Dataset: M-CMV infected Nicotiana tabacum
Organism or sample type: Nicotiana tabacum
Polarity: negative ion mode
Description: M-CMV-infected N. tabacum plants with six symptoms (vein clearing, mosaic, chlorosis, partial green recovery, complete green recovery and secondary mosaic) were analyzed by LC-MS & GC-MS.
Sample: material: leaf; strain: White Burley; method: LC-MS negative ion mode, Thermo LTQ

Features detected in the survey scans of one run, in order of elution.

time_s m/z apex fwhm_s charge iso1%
221 221.0 3.5e3 5 1 20
221 698.4 2.8e3 3 1 37
221 603.0 1.8e3 4 - -
221 499.1 9.8e2 3 1 39
221 222.2 9.7e2 7 - -
221 651.4 6.8e2 3 - -
221 647.0 4.9e2 13 - -
221 625.1 4.9e2 7 - -
221 820.5 2.4e3 3 - -
221 688.2 1.5e3 2 1 41
221 420.1 1.1e3 3 - -
221 837.4 1.0e3 4 1 62
221 389.2 8.9e2 7 - -
221 421.2 7.2e2 16 - -
221 720.4 5.9e2 3 - -
221 780.2 5.1e2 6 - -
221 815.7 5.0e2 6 - -
221 380.5 4.9e2 3 - -
221 604.4 4.9e2 12 - -
222 488.4 1.3e3 2 1 47
222 372.5 8.8e2 14 - -
222 426.3 7.7e2 4 - -
222 350.3 6.0e2 7 - -
222 548.8 5.4e2 5 - -
222 192.2 1.0e3 8 - -
222 564.9 7.3e2 6 - -
223 819.3 2.4e3 3 - -
223 386.6 5.2e2 3 - -
223 884.3 2.4e3 3 1 62
223 236.5 1.5e3 7 - -
223 86.2 1.0e3 34 - -
223 463.3 7.9e2 6 1 48
223 652.4 7.8e2 5 - -
223 435.2 7.2e2 6 - -
223 748.6 5.5e2 11 - -
224 714.3 1.7e3 3 1 57
224 387.0 9.8e2 9 - -
224 425.3 8.4e2 3 - -
224 509.3 8.4e2 6 - -
224 647.5 5.1e2 3 - -
224 320.9 1.4e3 5 - -
224 429.3 1.2e3 3 1 39
224 400.7 8.5e2 5 - -
224 378.4 5.8e2 9 - -
224 465.3 5.2e2 7 - -
224 702.5 5.1e2 5 - -
224 485.3 4.8e2 10 - -
225 417.3 7.1e2 7 - -
225 478.9 5.0e2 8 - -
225 321.2 2.8e3 3 - -
225 253.2 2.1e3 3 - -
225 316.3 5.9e2 4 - -
226 819.3 2.8e3 3 - -
226 587.4 1.3e3 2 1 41
226 937.5 1.3e3 4 - -
226 327.1 9.9e2 8 - -
226 825.4 7.5e2 6 1 56
226 348.3 6.2e2 24 - -
226 584.5 5.4e2 2 - -
226 676.6 5.3e2 11 - -
226 477.4 5.0e2 10 - -
226 254.5 2.7e3 10 - -
227 289.1 2.7e3 2 1 27
227 517.4 1.3e3 4 - -
227 785.3 1.2e3 2 1 51
227 388.5 1.0e3 3 - -
227 444.5 1.0e3 3 - -
227 349.2 6.5e2 4 - -
227 576.3 6.1e2 3 - -
227 722.8 6.0e2 12 - -
227 459.1 5.4e2 19 - -
227 324.6 5.4e2 4 - -
227 337.2 5.4e2 9 - -
227 419.2 5.0e2 12 - -
228 387.3 2.0e3 3 1 32
228 535.4 1.2e3 3 1 50
228 461.4 1.1e3 2 1 45
228 696.4 1.0e3 3 - -
228 487.1 8.2e2 9 - -
228 386.5 6.3e2 5 - -
228 374.2 6.3e2 5 - -
228 409.2 5.5e2 9 - -
228 534.4 5.4e2 7 - -
228 304.5 4.9e2 16 - -
228 325.3 3.9e3 3 1 28
228 415.4 3.6e3 2 1 29
228 821.3 2.1e3 3 1 41
228 852.4 1.4e3 3 1 85
228 160.2 1.3e3 7 - -
228 983.1 9.0e2 2 - -
228 428.4 7.2e2 4 - -
228 140.1 6.6e2 17 - -
228 775.5 6.5e2 1 - -
228 632.5 6.3e2 9 - -
228 443.3 5.6e2 6 - -
228 478.4 5.6e2 9 - -
228 520.3 5.4e2 8 - -
228 427.3 5.3e2 13 - -
229 280.5 1.6e3 4 - -
229 453.3 1.4e3 3 1 42
229 329.1 1.2e3 4 - -
229 319.4 1.1e3 4 - -
229 312.7 8.8e2 6 - -
229 367.1 6.5e2 10 - -
229 439.1 6.3e2 5 - -
229 307.1 5.6e2 18 - -
229 440.4 5.5e2 16 - -
229 889.4 5.3e2 4 - -
229 320.6 5.3e2 15 - -
229 502.3 5.0e2 4 - -
229 341.2 1.7e3 3 - -
229 96.1 1.4e3 15 - -
229 282.3 1.3e3 4 - -
229 686.4 9.9e2 3 1 65
229 475.3 7.2e2 4 - -
229 668.8 6.4e2 8 - -
229 818.8 5.9e2 5 - -
229 476.4 5.5e2 18 - -
230 803.3 1.3e3 3 - -
230 401.3 1.1e3 4 - -
230 345.2 8.7e2 3 - -
230 392.3 8.1e2 5 - -
230 652.1 8.0e2 5 1 50
230 857.5 6.1e2 5 - -
230 353.2 5.8e2 6 - -
230 557.3 5.4e2 5 - -
230 346.7 5.4e2 6 - -
230 411.3 5.3e2 10 - -
230 330.4 5.2e2 3 - -
230 402.7 5.2e2 6 - -
230 339.2 1.8e3 3 1 32
230 685.3 9.6e2 5 - -
230 561.2 7.3e2 2 1 43
230 659.5 5.3e2 6 - -
230 568.5 5.0e2 5 - -
231 250.9 2.3e3 21 - -
231 357.2 1.6e3 3 - -
231 636.5 9.2e2 5 - -
231 440.8 5.6e2 6 - -
231 793.3 1.2e3 3 - -
231 372.2 8.6e2 3 - -
231 564.3 5.5e2 3 - -
231 447.2 5.3e2 6 - -
231 596.5 5.2e2 6 - -
231 815.5 5.1e2 8 - -
231 645.2 5.0e2 7 - -
232 391.3 2.7e3 2 - -
232 433.2 2.2e3 2 1 33
232 432.1 2.0e3 2 - -
232 739.0 2.0e3 3 - -
232 405.2 1.4e3 3 1 30
232 334.3 1.2e3 4 - -
232 412.4 1.1e3 3 - -
232 407.3 9.8e2 3 - -
232 429.3 8.9e2 2 - -
232 527.3 8.4e2 3 1 55
232 519.4 8.3e2 3 - -
232 641.3 7.9e2 4 - -
232 775.8 5.3e2 4 - -
232 655.6 5.1e2 7 - -
232 713.3 4.9e2 6 - -
232 453.3 1.9e3 3 - -
232 474.8 1.6e3 3 - -
232 285.2 1.5e3 3 - -
232 415.1 1.1e3 2 - -
232 452.6 1.0e3 3 - -
232 515.1 8.8e2 3 - -
232 431.2 8.0e2 5 - -
232 286.3 6.4e2 7 - -
232 497.2 6.1e2 7 - -
232 573.1 5.8e2 2 1 57
232 551.2 5.0e2 9 - -
232 547.0 5.0e2 8 - -
232 581.2 4.8e2 5 - -
232 648.5 4.8e2 5 - -
233 293.2 8.6e2 5 - -
233 827.6 7.7e2 7 1 40
233 468.3 7.5e2 4 - -
233 480.5 6.6e2 2 - -
233 270.2 6.5e2 28 - -
233 537.4 6.0e2 12 - -
233 516.1 5.2e2 5 - -
233 805.4 1.0e3 3 - -
233 838.4 9.1e2 3 1 34
233 467.2 6.4e2 8 - -
233 588.1 5.3e2 7 - -
234 314.8 1.3e3 17 - -
234 472.5 1.1e3 6 - -
234 350.5 8.9e2 3 - -
234 82.5 8.7e2 6 - -
234 587.0 8.1e2 4 - -
234 312.2 1.2e3 3 - -
234 400.9 1.0e3 8 - -
234 862.3 1.0e3 2 1 71
234 343.3 1.0e3 6 - -
234 313.2 8.2e2 9 - -
234 319.7 5.6e2 9 - -
234 614.4 5.1e2 4 - -
234 659.2 5.1e2 8 - -
234 331.0 4.9e2 11 - -
